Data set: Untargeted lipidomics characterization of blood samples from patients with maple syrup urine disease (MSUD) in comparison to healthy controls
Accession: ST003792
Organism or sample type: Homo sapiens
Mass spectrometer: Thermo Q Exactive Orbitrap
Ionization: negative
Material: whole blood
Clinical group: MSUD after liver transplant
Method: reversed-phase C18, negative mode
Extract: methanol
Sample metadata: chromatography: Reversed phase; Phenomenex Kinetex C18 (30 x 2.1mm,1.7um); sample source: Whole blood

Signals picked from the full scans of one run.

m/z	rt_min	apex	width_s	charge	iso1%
942.6070	2.68	4.2e4	11	-	-
229.1078	2.68	3.1e4	26	-	-
685.4457	2.70	1.7e5	5	1	54
899.6496	2.70	1.6e5	5	1	55
896.5664	2.70	1.2e5	9	1	49
711.4607	2.70	8.6e4	8	-	-
231.0870	2.70	7.1e4	60	-	-
173.0809	2.70	4.5e4	24	-	-
219.0869	2.70	3.6e4	9	-	-
150.0006	2.70	3.4e4	29	-	-
307.1944	2.70	3.3e4	8	-	-
241.1443	2.70	3.1e4	26	-	-
171.0652	2.70	2.7e4	5	-	-
838.5239	2.71	2.6e5	13	1	53
313.0785	2.71	2.6e5	4	-	-
540.2715	2.71	1.7e5	3	-	-
523.4370	2.71	1.5e5	4	1	30
756.4846	2.71	1.4e5	9	1	23
755.4844	2.71	1.3e5	6	-	-
641.5723	2.71	1.2e5	2	-	-
503.4108	2.71	1.1e5	7	1	35
221.0813	2.71	5.3e4	44	-	-
956.5841	2.71	5.2e4	4	-	-
173.1173	2.71	5.2e4	23	-	-
315.1811	2.71	4.7e4	5	-	-
940.5914	2.71	4.2e4	7	-	-
361.2783	2.71	3.5e4	19	-	-
439.3791	2.71	3.2e4	7	-	-
822.5293	2.72	2.5e5	10	1	42
744.4826	2.72	2.3e5	7	1	42
403.2642	2.72	1.5e5	7	1	28
470.2612	2.72	1.3e5	5	-	-
803.5923	2.72	1.2e5	3	1	43
579.5001	2.72	1.2e5	5	1	46
451.3794	2.72	8.3e4	5	-	-
407.2654	2.72	8.2e4	26	-	-
529.4262	2.72	8.1e4	7	-	-
782.4985	2.72	8.1e4	10	-	-
623.5256	2.72	6.8e4	4	-	-
505.4270	2.72	6.2e4	4	-	-
703.5040	2.72	5.7e4	3	-	-
811.5331	2.72	5.5e4	9	-	-
750.4732	2.72	4.9e4	6	-	-
547.4379	2.72	4.7e4	17	-	-
156.9799	2.72	4.1e4	50	-	-
353.2004	2.72	3.6e4	8	-	-
200.1730	2.72	2.8e4	13	-	-
575.4683	2.73	2.5e5	10	1	41
265.1478	2.73	2.4e5	7	1	13
543.2591	2.73	2.1e5	2	-	-
157.1223	2.73	1.6e5	22	-	-
784.5142	2.73	1.6e5	6	1	46
555.4424	2.73	1.3e5	6	1	45
758.4989	2.73	1.3e5	9	-	-
760.5152	2.73	1.0e5	6	-	-
820.5126	2.73	1.0e5	8	1	61
786.5291	2.73	9.1e4	7	-	-
277.1841	2.73	7.3e4	8	-	-
877.5480	2.73	6.8e4	4	-	-
239.0772	2.73	6.6e4	60	-	-
848.5101	2.73	6.2e4	5	1	84
403.3067	2.73	5.0e4	3	-	-
887.6504	2.73	4.7e4	7	-	-
291.2000	2.73	4.4e4	2	-	-
445.2392	2.73	4.3e4	2	-	-
139.0057	2.73	3.8e4	4	-	-
569.4058	2.73	3.8e4	4	-	-
313.1749	2.73	3.7e4	8	-	-
435.3479	2.73	3.7e4	5	-	-
534.3564	2.74	2.5e5	5	1	23
492.3461	2.74	1.3e5	3	1	31
159.9745	2.74	9.1e4	54	-	-
1123.6746	2.74	9.0e4	3	-	-
725.5208	2.74	8.2e4	3	-	-
257.1757	2.74	6.7e4	45	-	-
726.4729	2.74	4.1e4	5	-	-
327.1908	2.74	4.1e4	5	-	-
271.1188	2.74	2.7e4	3	-	-
689.4768	2.75	2.3e5	7	1	45
901.5459	2.75	1.3e5	4	1	47
899.5320	2.75	7.7e4	3	-	-
423.3845	2.75	7.4e4	15	-	-
612.4484	2.75	4.8e4	2	-	-
897.6345	2.75	4.5e4	12	-	-
481.3021	2.75	4.4e4	18	-	-
937.4853	2.75	4.4e4	4	-	-
255.2458	2.75	3.4e4	8	-	-
136.8903	2.75	3.0e4	8	-	-
850.5244	2.76	2.3e5	6	1	58
852.5395	2.76	2.3e5	8	1	47
468.2389	2.76	2.2e5	4	2	42
456.2391	2.76	1.7e5	5	2	46
1099.0439	2.76	1.5e5	2	-	-
524.2767	2.76	1.1e5	3	-	-
383.3533	2.76	9.1e4	4	-	-
227.1648	2.76	4.9e4	71	-	-
706.4678	2.76	4.5e4	4	-	-
913.4859	2.76	4.0e4	4	-	-
468.2890	2.76	4.0e4	20	-	-
676.1897	2.76	3.2e4	12	-	-
687.4611	2.78	2.5e5	6	-	-
806.5568	2.78	2.5e5	4	1	38
800.5084	2.78	2.0e5	12	1	50
898.5819	2.78	1.5e5	12	1	49
335.2958	2.78	9.8e4	3	-	-
1149.6903	2.78	9.4e4	2	-	-
578.3830	2.78	9.2e4	3	1	33
939.4968	2.78	6.0e4	3	-	-
875.5324	2.78	5.8e4	4	-	-
938.4865	2.78	5.6e4	3	-	-
712.4609	2.78	5.1e4	6	-	-
940.5909	2.78	3.4e4	4	-	-
225.1128	2.78	2.7e4	4	-	-
481.2468	2.78	2.3e5	4	2	45
187.0968	2.78	2.1e5	3	-	-
469.2463	2.78	1.6e5	4	2	53
508.2817	2.78	1.5e5	2	-	-
477.3589	2.78	1.3e5	4	1	33
714.4749	2.78	1.2e5	9	-	-
820.9677	2.78	5.6e4	3	2	84
963.5008	2.78	4.9e4	3	-	-
886.5816	2.78	3.9e4	11	-	-
784.4775	2.79	1.6e5	3	1	37
571.4376	2.79	7.2e4	10	-	-
749.5460	2.79	6.5e4	3	-	-
531.4423	2.79	4.5e4	10	-	-
212.9787	2.79	3.1e4	15	-	-
213.1127	2.79	2.7e4	11	-	-
255.1238	2.79	2.5e4	17	-	-
715.4949	2.80	1.4e5	6	1	59
159.0652	2.80	5.7e4	65	-	-
239.0957	2.80	5.6e4	35	-	-
553.3752	2.80	4.9e4	4	-	-
604.3986	2.80	4.7e4	2	-	-
169.0860	2.80	4.6e4	22	-	-
704.4869	2.80	4.1e4	4	-	-
142.0190	2.80	4.0e4	36	-	-
187.1331	2.80	3.0e4	16	-	-
940.4805	2.81	1.5e5	3	2	110
958.6007	2.81	1.1e5	5	1	53
740.4882	2.81	8.6e4	16	1	36
776.4872	2.81	4.8e4	9	1	50
879.5637	2.81	4.6e4	7	-	-
273.1346	2.81	3.8e4	35	-	-
153.0909	2.81	2.7e4	20	-	-
635.0735	2.82	2.2e5	3	-	-
818.5547	2.82	1.6e5	14	1	50
1241.0519	2.82	1.5e5	3	-	-
694.4673	2.82	1.1e5	3	1	40
880.5713	2.82	8.2e4	7	1	63
171.0653	2.82	7.2e4	3	-	-
323.2955	2.82	6.9e4	4	-	-
702.4726	2.82	5.0e4	9	-	-
819.9587	2.82	4.6e4	3	-	-
223.0197	2.82	4.6e4	25	-	-
747.5311	2.82	4.4e4	3	-	-
157.0495	2.82	3.5e4	6	-	-
1171.1017	2.82	3.2e4	5	-	-
1155.0700	2.83	2.0e5	4	1	26
1167.7013	2.83	1.8e5	2	-	-
596.3340	2.83	8.3e4	3	-	-
890.6138	2.83	7.6e4	5	1	44
465.4312	2.83	7.0e4	4	-	-
739.4941	2.83	5.7e4	7	-	-
633.4373	2.83	5.2e4	6	-	-
255.2217	2.83	3.5e4	16	-	-
905.6872	2.83	3.4e4	8	-	-
453.3951	2.83	2.7e4	4	-	-
781.5227	2.85	1.8e5	15	-	-
459.3485	2.85	1.8e5	4	-	-
457.2467	2.85	1.5e5	4	2	43
555.4630	2.85	1.2e5	4	1	32
713.4774	2.85	1.2e5	7	-	-
257.1029	2.85	7.9e4	47	-	-
915.5014	2.85	3.9e4	3	-	-
924.5974	2.85	3.8e4	4	-	-
397.3689	2.85	3.6e4	3	-	-
905.6332	2.85	3.4e4	5	-	-
803.5639	2.85	3.2e4	5	-	-
915.6813	2.85	2.4e4	4	-	-
165.0398	2.86	2.4e5	3	-	-
330.2919	2.86	1.4e5	15	-	-
149.0083	2.86	9.0e4	4	-	-
494.2546	2.86	8.2e4	3	-	-
425.4002	2.86	5.7e4	3	-	-
681.4961	2.86	3.8e4	4	-	-
620.4522	2.86	3.7e4	3	-	-
331.2847	2.86	2.6e4	5	-	-
311.2230	2.86	2.1e4	8	-	-
585.5285	2.87	1.4e5	17	-	-
1125.0965	2.87	8.5e4	3	-	-
533.4573	2.87	3.8e4	8	-	-
926.6125	2.87	2.8e4	7	-	-
183.0654	2.87	2.4e4	11	-	-
708.4830	2.88	2.5e5	4	1	41
470.2543	2.88	2.4e5	4	2	52
461.3639	2.88	2.1e5	3	-	-
752.4875	2.88	1.7e5	4	1	43
770.5347	2.88	1.3e5	11	1	42
828.5749	2.88	1.1e5	9	1	44
